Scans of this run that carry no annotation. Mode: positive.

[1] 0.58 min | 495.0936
strong [above 20% of base peak]: 130.0417 / 248.0475
medium [5-20%]: 249.0473 / 280.0286 / 337.1056 / 365.1227
weak [below 5%]: 131.0430 / 144.9980 / 163.0256 / 193.0388 / 200.9784 / 223.0204 / 229.0271 / 235.0576 / 248.0144 / 250.0493 / 270.0359 / 278.8784 / 301.0812 / 302.0602 / 329.0991 / 342.0689 / 355.0931 / 359.0822 / 377.0032 / 403.1241 / 408.4624 / 424.0713

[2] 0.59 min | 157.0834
strong [above 20% of base peak]: 157.0835
medium [5-20%]: 125.0022 / 133.0522 / 133.9755
weak [below 5%]: 80.0415 / 97.0286 / 112.0845 / 115.0753 / 115.9473 / 119.9494 / 131.0416 / 138.1028 / 139.0793 / 140.0416 / 148.0158

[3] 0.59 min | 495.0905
strong [above 20% of base peak]: 130.0414 / 248.0505
medium [5-20%]: 131.0432 / 173.0258 / 191.0214 / 196.0612 / 233.0500 / 242.9851 / 243.0839 / 249.0510 / 267.0540 / 287.0904 / 292.8595 / 306.0219 / 337.1010 / 349.1081 / 363.0240 / 365.1411 / 377.1269 / 384.8449 / 399.1112 / 421.0988 / 468.9643
weak [below 5%]: 130.0069 / 197.0096 / 223.9205 / 457.2171 / 493.5345

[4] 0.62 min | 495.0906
strong [above 20% of base peak]: 130.0413 / 248.0486
medium [5-20%]: 131.0463 / 132.0452 / 250.0451 / 365.1402
weak [below 5%]: 116.0970 / 130.9814 / 169.0626 / 198.9792 / 205.0518 / 243.1113 / 283.1118 / 290.0226 / 293.1003 / 319.9669 / 325.0827 / 334.9702 / 337.0935 / 338.1049 / 341.0900 / 347.9488 / 360.4395 / 373.0758 / 417.9767 / 418.1206 / 456.2197 / 473.0657

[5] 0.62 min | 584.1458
strong [above 20% of base peak]: 152.0228 / 270.0331 / 337.1031 / 338.1086
medium [5-20%]: 149.0612 / 193.0793 / 236.9524 / 247.9295 / 267.1570 / 269.9729 / 271.0007 / 271.0393 / 272.0097 / 286.0026 / 339.1304 / 340.0767 / 349.0960 / 365.1385 / 366.1745 / 395.0771 / 417.0438 / 420.1102 / 431.9643 / 462.0763 / 470.0563 / 472.9649 / 533.6529 / 546.9683

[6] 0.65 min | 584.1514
strong [above 20% of base peak]: 270.0298 / 337.1069 / 338.1087
medium [5-20%]: 152.0236 / 239.0866 / 267.1966 / 271.0325 / 365.1327 / 428.4457 / 463.0763 / 469.0548
weak [below 5%]: 145.0557 / 149.0614 / 168.1148 / 204.0270 / 234.0326 / 239.0632 / 247.7522 / 268.1905 / 316.0671 / 338.2236 / 339.1238 / 402.1037 / 406.9921 / 409.0999 / 430.9152 / 536.9514 / 575.0064

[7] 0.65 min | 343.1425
strong [above 20% of base peak]: 105.0319 / 163.0759
medium [5-20%]: 145.0371 / 164.0779 / 187.1313
weak [below 5%]: 106.0347 / 119.0822 / 149.0594 / 167.0366 / 219.0564 / 223.0238 / 233.0814 / 234.0544 / 234.8728 / 251.0915 / 264.9626 / 265.0733 / 281.1389 / 286.9703 / 295.0315 / 297.0895 / 301.0043

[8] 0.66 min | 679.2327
strong [above 20% of base peak]: 337.1072 / 365.1381
medium [5-20%]: 270.0339 / 338.1061 / 364.9281 / 366.1332 / 397.8987 / 434.0111 / 630.8481
weak [below 5%]: 159.0407 / 194.9746 / 213.0407 / 254.9879 / 261.0631 / 334.0363 / 363.0303 / 436.0659 / 445.0189 / 504.0229 / 538.9913 / 547.7327 / 548.5460 / 548.9346 / 550.5807 / 605.5175 / 625.3832 / 628.1097 / 636.6932

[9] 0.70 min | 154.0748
strong [above 20% of base peak]: 154.0731
medium [5-20%]: 95.0511 / 105.0379 / 111.0454 / 112.0427 / 114.0445 / 134.0605 / 142.0557
weak [below 5%]: 93.0686 / 95.0826 / 113.9630 / 115.0083 / 116.0021 / 120.9580 / 122.0566 / 132.0010 / 133.0548 / 137.0282 / 137.0614

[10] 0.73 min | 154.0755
strong [above 20% of base peak]: 114.0468 / 154.0758
medium [5-20%]: 92.9969 / 93.0322 / 105.0359 / 111.0439 / 131.0450 / 135.0460

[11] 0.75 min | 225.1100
strong [above 20% of base peak]: 225.1098
medium [5-20%]: 85.9152 / 97.9657 / 105.0427 / 113.0943 / 115.9593 / 139.0360 / 141.1262 / 149.0941 / 151.0759 / 158.9391 / 161.9714 / 177.0629 / 180.0179 / 196.0527 / 197.0133 / 198.1281 / 215.0276 / 219.0113

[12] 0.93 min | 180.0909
strong [above 20% of base peak]: 125.0966 / 171.0847 / 180.0905
medium [5-20%]: 85.0628 / 99.0426 / 113.9632 / 118.0478 / 125.0581 / 127.0041 / 127.0512 / 143.0981 / 144.0629 / 144.0873 / 145.0668 / 151.0440 / 155.0244 / 160.0770 / 165.0581 / 165.0877 / 172.0808 / 173.0338 / 173.0509
weak [below 5%]: 139.9207

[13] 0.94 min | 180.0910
strong [above 20% of base peak]: 171.0855 / 180.0919
medium [5-20%]: 118.0458 / 125.0975 / 144.0681 / 151.0700 / 153.0649 / 155.0356 / 163.0300 / 173.0457
weak [below 5%]: 91.0537 / 105.0491 / 107.0853 / 127.0480 / 129.0175 / 134.9738 / 141.0230 / 144.0395 / 146.0455 / 147.0281 / 151.0009 / 153.1051 / 158.0585 / 159.0287 / 159.0681 / 175.0331

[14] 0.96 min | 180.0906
strong [above 20% of base peak]: 171.0860 / 180.0890
medium [5-20%]: 125.0972 / 144.0648 / 151.0653
weak [below 5%]: 83.0500 / 83.0839 / 85.0641 / 118.0423 / 127.0087 / 127.0363 / 130.0241 / 133.0340 / 141.0239 / 143.1054 / 144.1030 / 145.0732 / 147.0423 / 159.0267 / 162.0835 / 163.0287 / 163.0671 / 169.0363 / 173.0447 / 177.0430

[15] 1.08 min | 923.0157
strong [above 20% of base peak]: 677.9765 / 789.9901 / 923.0142
medium [5-20%]: 175.9853 / 247.9312 / 256.9731 / 319.9348 / 321.9306 / 342.9265 / 433.9442 / 453.9471 / 545.9664 / 565.9585 / 657.9631 / 678.9710 / 790.9827
weak [below 5%]: 229.9185 / 248.9149 / 250.9107 / 252.9733 / 259.9374 / 267.9943 / 337.1029 / 341.9346 / 451.9525 / 808.0253 / 920.7485 / 921.5123

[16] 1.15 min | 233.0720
strong [above 20% of base peak]: 105.0347 / 143.1052 / 155.0801 / 159.0851 / 160.9876 / 179.0713 / 189.0101 / 189.0592 / 193.9327 / 197.0107 / 199.0018 / 203.9746 / 209.0581 / 210.9308 / 213.0667 / 218.0742

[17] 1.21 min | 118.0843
strong [above 20% of base peak]: 118.0851
weak [below 5%]: 114.9544

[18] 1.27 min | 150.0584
strong [above 20% of base peak]: 105.0310 / 112.9499 / 117.0271 / 117.0426 / 123.0771 / 135.1048 / 144.8561
medium [5-20%]: 95.0490 / 126.9739

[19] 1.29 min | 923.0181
strong [above 20% of base peak]: 677.9781 / 789.9877 / 923.0143
medium [5-20%]: 247.9335 / 250.9089 / 266.9269 / 321.9302 / 433.9485 / 451.9429 / 453.9482 / 565.9684 / 675.9659 / 790.9922
weak [below 5%]: 185.9511 / 229.9207 / 245.9387 / 246.9229 / 248.9943 / 249.9054 / 268.9266 / 319.9386 / 431.9436 / 543.9652 / 545.9616 / 657.9675 / 680.6078 / 696.0111 / 764.8255

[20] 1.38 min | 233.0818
strong [above 20% of base peak]: 233.0782
medium [5-20%]: 95.0863 / 131.0647 / 153.0415 / 173.0426 / 173.0869 / 184.0786 / 186.1467 / 197.0126 / 209.0597 / 215.0332 / 219.0655
weak [below 5%]: 105.0313 / 167.9648 / 181.0439 / 191.9379

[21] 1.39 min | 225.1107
strong [above 20% of base peak]: 96.9985 / 99.0438 / 105.0367 / 126.0142 / 126.0511 / 136.9285 / 167.1022 / 182.9493 / 184.9797 / 207.0967 / 207.1469 / 218.0096

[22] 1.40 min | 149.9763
strong [above 20% of base peak]: 105.0326 / 149.9778
medium [5-20%]: 77.0396 / 84.9614 / 114.0003 / 115.0072 / 116.0635 / 118.9320 / 131.9733 / 135.1002 / 140.0587

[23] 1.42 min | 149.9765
strong [above 20% of base peak]: 105.0318 / 149.9776
medium [5-20%]: 83.9212 / 84.9596 / 98.9748 / 105.1098 / 106.0377 / 132.0034 / 146.0256

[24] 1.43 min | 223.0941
strong [above 20% of base peak]: 223.0934
medium [5-20%]: 159.9659 / 176.9982 / 190.9656
weak [below 5%]: 84.0815 / 126.0443 / 141.9580 / 150.9370 / 165.0927 / 175.0681 / 180.9362 / 192.0806 / 195.0512 / 198.0000 / 209.8316

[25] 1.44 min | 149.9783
strong [above 20% of base peak]: 105.0341 / 149.9770
medium [5-20%]: 86.9922 / 99.0064 / 106.0361 / 108.0335 / 115.0048 / 116.1365 / 122.0220 / 123.0781 / 126.9737 / 128.0226 / 131.9837 / 132.0039 / 135.0507 / 135.1028
weak [below 5%]: 134.9565

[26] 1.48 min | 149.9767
strong [above 20% of base peak]: 105.0346 / 149.9774
medium [5-20%]: 88.0317 / 117.0156 / 118.0091 / 120.1576 / 126.0538 / 131.9905
weak [below 5%]: 104.0065 / 106.0352 / 143.0371

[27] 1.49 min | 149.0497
strong [above 20% of base peak]: 105.0354
medium [5-20%]: 77.0388 / 97.0149 / 121.0273 / 123.0858 / 129.0478 / 132.0047 / 143.0400

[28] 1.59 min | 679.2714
strong [above 20% of base peak]: 337.1070 / 338.1032 / 365.1356
medium [5-20%]: 366.1436
weak [below 5%]: 194.9757 / 212.9833 / 243.0995 / 273.9866 / 302.9300 / 314.9928 / 330.0130 / 336.0479 / 339.1049 / 349.0892 / 366.0826 / 367.1357 / 371.0760 / 408.0234 / 445.1177 / 454.1036 / 462.4579 / 464.1518 / 477.2432 / 492.9958 / 495.0354 / 522.6077 / 536.1230 / 634.0464

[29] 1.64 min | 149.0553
strong [above 20% of base peak]: 105.0336 / 135.1071
medium [5-20%]: 125.0183 / 126.0371 / 140.0289 / 147.1055

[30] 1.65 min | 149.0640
strong [above 20% of base peak]: 105.0327
medium [5-20%]: 104.1420 / 120.0861 / 125.0349 / 128.0463 / 131.9716 / 131.9973

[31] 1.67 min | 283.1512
strong [above 20% of base peak]: 283.1508
medium [5-20%]: 105.0294 / 115.0787 / 139.0406 / 149.9897 / 169.0444 / 181.0772 / 189.0485 / 195.0228 / 215.0242 / 215.0579 / 223.0957 / 225.1115 / 225.9955 / 235.0993 / 245.0505 / 246.8297 / 250.0035 / 261.0724 / 277.0587
weak [below 5%]: 197.0134 / 206.0331 / 242.9582

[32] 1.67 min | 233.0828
strong [above 20% of base peak]: 233.0795
medium [5-20%]: 105.0330 / 179.0054 / 223.0439 / 231.0261
weak [below 5%]: 139.0454 / 153.0959 / 181.1119 / 191.0994 / 200.9316 / 203.0353 / 209.0626 / 215.0245 / 218.0772 / 220.0685

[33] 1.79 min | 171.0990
strong [above 20% of base peak]: 171.0970
medium [5-20%]: 118.9624 / 127.0370 / 130.1629 / 131.9291 / 140.0482 / 141.0526 / 142.0563 / 143.9973 / 147.0478 / 150.0155 / 151.0713 / 152.0386 / 152.0615 / 153.0931 / 154.0560 / 169.0455
weak [below 5%]: 152.9117

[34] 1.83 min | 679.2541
strong [above 20% of base peak]: 337.1031 / 365.1347 / 366.1383
medium [5-20%]: 235.0839 / 267.8266 / 338.1079 / 365.0830 / 631.1896
weak [below 5%]: 98.8566 / 111.0446 / 137.0598 / 185.0714 / 206.9937 / 253.0097 / 256.1860 / 283.1229 / 323.3733 / 337.0501 / 369.9180 / 395.4716 / 411.0368 / 420.9851 / 438.7105 / 475.8457 / 492.2772 / 556.9589 / 567.1591 / 636.9556

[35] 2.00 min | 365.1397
strong [above 20% of base peak]: 365.1361
medium [5-20%]: 347.1690
weak [below 5%]: 101.0584 / 141.0812 / 142.9240 / 153.0535 / 167.0661 / 168.0734 / 179.0377 / 181.0575 / 185.1305 / 187.1395 / 193.9526 / 207.0562 / 223.0285 / 231.0592 / 235.0246 / 236.1766 / 237.0602 / 244.1113 / 257.0939 / 259.0757 / 268.0453 / 327.0227 / 327.6697 / 345.1067 / 347.1186 / 363.1626

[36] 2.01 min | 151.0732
strong [above 20% of base peak]: 91.0545 / 106.0401 / 110.0090 / 122.0230 / 123.0821 / 128.0184 / 135.1064 / 136.1133 / 146.0307 / 151.0707

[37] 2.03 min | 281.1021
strong [above 20% of base peak]: 153.0592 / 177.0119 / 185.0809 / 219.0676 / 221.0777 / 223.0622 / 259.0632 / 268.0717 / 277.0814
medium [5-20%]: 97.0259 / 140.9868 / 161.0128 / 165.0551 / 166.0682 / 167.2192 / 170.0354 / 171.0341 / 208.0285 / 219.0242 / 223.0394 / 232.0453 / 237.0274 / 248.0207 / 263.0872 / 264.1243 / 269.0671 / 277.9684 / 279.0264

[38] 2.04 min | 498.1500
strong [above 20% of base peak]: 185.0810 / 498.1501
medium [5-20%]: 85.0311 / 125.0601 / 133.0480 / 145.0481 / 153.0535 / 170.0598 / 186.0842 / 194.0539 / 209.0840 / 227.0869 / 259.0740 / 281.1029 / 299.1188 / 317.0776 / 317.1264 / 453.1348
weak [below 5%]: 87.0441 / 154.0609 / 169.0530 / 178.0624 / 182.0565 / 251.0896 / 282.1120 / 311.1578 / 351.0627 / 351.0975

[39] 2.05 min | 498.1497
strong [above 20% of base peak]: 185.0802 / 498.1471
medium [5-20%]: 133.0491 / 153.0570 / 154.0616 / 178.0614 / 186.0858 / 209.0806 / 227.0899 / 251.0952 / 251.1261 / 259.0605 / 281.0987 / 317.1271 / 406.1125
weak [below 5%]: 85.0287 / 87.0445 / 97.0287 / 125.0571 / 158.9952 / 170.0569 / 191.0333 / 197.0779 / 299.1097 / 337.0950 / 351.0524 / 351.1124 / 369.1131

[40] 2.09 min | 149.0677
strong [above 20% of base peak]: 105.0331 / 121.0322
medium [5-20%]: 107.0488 / 118.0398 / 125.0574 / 132.0052 / 134.0941 / 135.1018 / 139.0746

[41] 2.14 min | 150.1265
strong [above 20% of base peak]: 150.1274
medium [5-20%]: 95.0490 / 104.0091 / 105.0338 / 105.0719 / 132.0041 / 135.0837 / 135.1048 / 147.0683
weak [below 5%]: 91.0509 / 106.0389 / 107.0879 / 147.9964

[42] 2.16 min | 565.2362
strong [above 20% of base peak]: 251.1248 / 337.1007
medium [5-20%]: 252.1262
weak [below 5%]: 181.0517 / 199.0959 / 211.0895 / 213.0403 / 225.0023 / 237.0492 / 241.9904 / 251.0836 / 253.7256 / 258.1324 / 280.1146 / 303.0899 / 326.0215 / 338.0850 / 341.0616 / 382.6927 / 409.0638 / 416.1120 / 425.1477 / 451.0384 / 461.4242 / 481.1608 / 489.1167 / 498.0238 / 513.2158

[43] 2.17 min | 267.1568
strong [above 20% of base peak]: 267.1567
medium [5-20%]: 79.0544 / 109.0613 / 134.9864 / 136.1201 / 148.0766 / 167.0726 / 169.0089 / 173.0972 / 178.1167 / 179.0007 / 189.1044 / 198.0763 / 201.0455 / 203.0781 / 207.0989 / 215.0213 / 237.0702 / 250.1161 / 251.1084 / 256.0205 / 259.0117
weak [below 5%]: 151.1055 / 160.9314 / 240.9925 / 252.9992

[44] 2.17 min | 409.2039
strong [above 20% of base peak]: 391.1929 / 409.2029
medium [5-20%]: 86.0948 / 135.0820 / 239.1425 / 241.1389 / 252.8962 / 254.0833 / 265.2735 / 287.7645 / 316.1473 / 390.1931 / 391.7072 / 392.9482
weak [below 5%]: 143.0299 / 202.9960 / 204.0757 / 233.0684 / 241.0384 / 249.0827 / 275.1214 / 313.0887 / 317.0166 / 321.0671 / 322.9677 / 378.7205 / 393.2681 / 400.8661

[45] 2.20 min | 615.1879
strong [above 20% of base peak]: 337.1047 / 338.1086
medium [5-20%]: 301.0727 / 337.0578
weak [below 5%]: 302.0772 / 303.0955 / 339.0999

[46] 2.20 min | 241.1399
strong [above 20% of base peak]: 126.0536 / 241.1396
medium [5-20%]: 95.0507 / 105.0480 / 111.0325 / 123.8567 / 127.0635 / 149.0956 / 159.0595 / 191.0019 / 194.1187 / 205.1248 / 218.9258 / 223.0307 / 223.1009
weak [below 5%]: 84.0792 / 84.9618 / 107.0515 / 137.0606 / 155.0665 / 184.1333 / 221.0377 / 221.0953

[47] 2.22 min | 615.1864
strong [above 20% of base peak]: 337.1042 / 338.1096
medium [5-20%]: 301.0699
weak [below 5%]: 200.8905 / 263.0816 / 298.1335 / 299.0596 / 337.0302 / 339.1314 / 399.1305 / 409.0457 / 613.2385

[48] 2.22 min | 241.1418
strong [above 20% of base peak]: 241.1430
medium [5-20%]: 83.0850 / 99.0356 / 121.0633 / 126.0543 / 127.0327 / 127.0727 / 139.0718 / 153.0973 / 165.0835 / 166.0472 / 170.9970 / 172.9935 / 175.9915 / 176.0729 / 179.1138 / 181.0863 / 183.1030 / 207.1354 / 219.0883 / 223.0968 / 223.1375 / 223.1683 / 224.1345 / 237.1278

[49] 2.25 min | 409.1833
strong [above 20% of base peak]: 409.1852
medium [5-20%]: 104.1119 / 184.0733 / 197.1682 / 199.0680 / 219.0207 / 287.0291 / 296.0603 / 306.0225 / 331.0916 / 391.1948 / 407.1909
weak [below 5%]: 89.0557 / 166.0845 / 172.0629 / 215.0222 / 215.0708 / 225.0820 / 237.0959 / 241.0298 / 241.1359 / 247.1017 / 265.1444 / 287.9972 / 337.1930 / 376.1613 / 381.0448 / 389.0622

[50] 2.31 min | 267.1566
strong [above 20% of base peak]: 267.1557
medium [5-20%]: 145.0698 / 149.0960 / 155.0045 / 169.9222 / 173.1348 / 199.0736 / 221.1133 / 233.1371 / 249.1145 / 250.1105 / 260.1637 / 262.1156
weak [below 5%]: 84.0796 / 95.0894 / 129.0676 / 135.1163 / 155.0598 / 156.0079 / 158.0648 / 173.0565 / 180.9942 / 195.9836 / 196.9659 / 234.0848 / 248.1233 / 264.0590 / 265.1013

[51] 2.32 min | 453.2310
strong [above 20% of base peak]: 435.2217 / 453.2321
medium [5-20%]: 110.0640 / 117.0491 / 137.0236 / 149.0455 / 153.0460 / 162.9038 / 195.1411 / 217.0898 / 225.1154 / 233.0673 / 236.8890 / 243.1044 / 283.1527 / 297.1713 / 305.0720 / 331.1202 / 333.8525 / 350.7081 / 371.7441 / 394.1216 / 397.0545 / 411.1591 / 435.1644 / 435.2878 / 436.2298 / 439.1573

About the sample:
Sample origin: Homo sapiens
Acquired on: maXis
Material: feces
Study: Danone fermentation study
Tags: fecal, fermentation, fermented foods
